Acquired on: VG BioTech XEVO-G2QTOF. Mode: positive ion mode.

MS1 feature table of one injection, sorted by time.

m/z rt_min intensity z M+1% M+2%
137.987 8.39 3.8e2 - - -
140.996 8.40 4.8e2 - - -
186.982 8.41 7.4e2 - - -
90.499 8.41 4.3e2 - - -
158.004 8.41 3.4e2 - - -
156.992 8.41 4.8e2 - - -
241.884 8.41 3.6e2 - - -
169.979 8.42 5.5e2 - - -
129.128 8.43 4.3e2 - - -
156.967 8.43 3.3e2 - - -
91.505 8.43 5.8e2 - - -
89.507 8.44 7.4e2 - - -
137.990 8.44 3.8e2 - - -
113.015 8.44 5.5e2 - - -
158.003 8.44 3.3e2 - - -
182.967 8.44 3.8e2 - - -
110.521 8.44 3.4e2 - - -
284.909 8.45 4.5e2 - - -
98.515 8.45 3.5e2 - - -
116.071 8.46 3.8e2 - - -
254.915 8.46 3.5e2 - - -
102.129 8.47 5.5e2 - - -
156.990 8.47 4.3e2 - - -
171.151 8.47 3.4e2 - - -
141.959 8.47 6.1e2 - - -
223.990 8.49 5.4e2 - - -
284.911 8.49 4.0e2 - - -
111.517 8.49 3.7e2 - - -
116.074 8.49 3.2e2 - - -
182.962 8.49 5.1e2 - - -
102.130 8.49 5.1e2 - - -
91.506 8.49 4.0e2 - - -
100.511 8.49 3.8e2 - - -
89.505 8.49 4.8e2 - - -
158.005 8.49 4.2e2 - - -
199.989 8.49 3.8e2 - - -
116.071 8.50 3.8e2 - - -
169.978 8.50 3.7e2 - - -
186.982 8.50 6.0e2 - - -
241.884 8.50 3.8e2 - - -
